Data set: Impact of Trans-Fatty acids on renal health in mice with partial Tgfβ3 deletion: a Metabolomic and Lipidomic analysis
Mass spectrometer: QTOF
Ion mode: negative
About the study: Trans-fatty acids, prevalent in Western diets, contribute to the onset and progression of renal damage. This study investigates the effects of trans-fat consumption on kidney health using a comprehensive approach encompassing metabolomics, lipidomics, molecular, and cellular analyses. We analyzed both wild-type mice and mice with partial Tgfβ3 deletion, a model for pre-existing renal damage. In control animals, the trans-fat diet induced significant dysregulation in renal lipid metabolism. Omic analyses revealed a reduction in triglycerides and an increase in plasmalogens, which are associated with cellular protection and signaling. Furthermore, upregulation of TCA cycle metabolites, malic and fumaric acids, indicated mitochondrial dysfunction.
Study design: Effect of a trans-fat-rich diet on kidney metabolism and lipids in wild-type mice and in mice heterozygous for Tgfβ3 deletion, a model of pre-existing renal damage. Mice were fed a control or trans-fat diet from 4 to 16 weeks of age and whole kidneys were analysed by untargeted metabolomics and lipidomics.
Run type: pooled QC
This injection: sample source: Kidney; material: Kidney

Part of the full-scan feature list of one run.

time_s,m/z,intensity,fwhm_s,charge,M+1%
1258,149.908,1.1e3,15,-,-
1258,344.863,1.0e3,65,-,-
1259,255.941,1.1e3,55,-,-
1259,806.065,1.1e3,137,-,-
1260,310.965,2.1e3,417,-,-
1260,376.950,1.5e3,128,-,-
1260,266.151,1.1e3,23,-,-
1261,336.859,1.8e3,10,-,-
1261,336.877,1.7e3,9,-,-
1261,880.085,1.1e3,143,-,-
1262,340.857,1.2e3,29,-,-
1262,166.924,1.1e3,12,-,-
1262,319.890,1.1e3,49,-,-
1263,97.946,1.1e3,36,-,-
1263,726.101,1.0e3,11,-,-
1264,293.987,2.5e3,294,-,-
1264,162.933,1.1e3,52,-,-
1265,236.928,1.1e3,21,-,-
1267,305.861,1.4e3,8,-,-
1267,150.962,1.2e3,31,-,-
1267,746.045,1.1e3,112,-,-
1269,70.999,1.1e3,79,-,-
1270,353.858,1.6e3,73,-,-
1270,248.883,1.4e3,58,-,-
1271,217.952,1.0e3,27,-,-
1272,330.952,1.4e3,28,-,-
1272,198.892,1.0e3,16,-,-
1272,540.819,9.7e2,45,-,-
1273,180.916,1.8e3,92,-,-
1273,1201.186,1.6e3,155,-,-
1273,143.938,1.2e3,46,-,-
1273,250.983,1.0e3,54,-,-
1274,1260.208,1.6e3,130,-,-
1275,152.899,1.5e3,73,-,-
1275,303.862,1.4e3,155,-,-
1276,1248.185,1.3e3,143,1,113
1276,113.942,1.1e3,14,-,-
1277,1261.205,9.6e2,53,-,-
1278,656.032,9.8e2,40,-,-
1278,830.093,9.8e2,26,-,-
1279,1258.210,1.3e3,144,-,-
1279,356.030,1.0e3,10,-,-
1280,121.029,1.4e3,132,-,-
1280,344.863,1.0e3,21,-,-
1281,451.969,1.0e3,40,-,-
1281,339.873,9.8e2,7,-,-
1282,191.951,3.0e3,554,-,-
1282,878.088,1.2e3,259,-,-
1282,297.901,1.1e3,38,-,-
1282,489.830,1.0e3,58,-,-
1282,806.065,1.0e3,34,-,-
1283,296.990,1.7e3,184,-,-
1283,730.051,1.3e3,220,-,-
1283,291.884,1.3e3,26,-,-
1284,768.710,1.3e3,20,-,-
1287,295.991,1.9e3,314,-,-
1288,804.069,1.2e3,262,-,-
1290,202.936,2.0e3,39,-,-
1290,94.995,9.7e2,19,-,-
1291,180.915,1.8e3,28,-,-
1291,233.946,1.1e3,23,-,-
1292,342.849,1.3e3,59,-,-
1292,384.862,1.2e3,139,-,-
1292,977.132,9.7e2,17,-,-
1293,152.899,1.6e3,63,-,-
1293,453.788,1.4e3,52,-,-
1294,147.964,2.8e3,373,-,-
1294,306.911,1.1e3,55,-,-
1295,181.992,1.2e3,56,-,-
1296,172.867,2.1e3,95,-,-
1296,188.942,1.6e3,9,-,-
1296,236.928,1.1e3,11,-,-
1296,61.989,1.0e3,18,-,-
1298,219.967,2.2e3,402,-,-
1298,236.945,1.1e3,18,-,-
1298,196.920,1.0e3,13,-,-
1299,239.905,1.2e3,73,-,-
1300,116.986,1.2e3,54,-,-
1300,173.909,1.2e3,96,-,-
1300,367.904,1.1e3,28,-,-
1300,250.983,1.1e3,42,-,-
1300,1045.935,1.0e3,18,-,-
1302,276.900,1.0e3,9,-,-
1302,556.813,1.0e3,35,-,-
1302,335.862,9.9e2,32,-,-
1303,666.064,1.2e3,359,-,-
1303,1245.230,1.0e3,23,-,-
1304,120.938,1.2e3,95,-,-
1304,329.957,1.2e3,18,-,-
1304,465.920,1.1e3,118,-,-
1305,188.933,1.8e3,49,-,-
1305,350.862,1.7e3,75,-,-
1305,371.003,9.9e2,67,-,-
1305,372.899,9.6e2,13,-,-
1307,248.884,1.5e3,28,-,-
1307,151.895,1.0e3,32,-,-
1307,473.283,1.0e3,9,-,-
1307,255.940,1.0e3,43,-,-
1307,444.016,9.9e2,41,-,-
1308,340.985,1.4e3,317,-,-
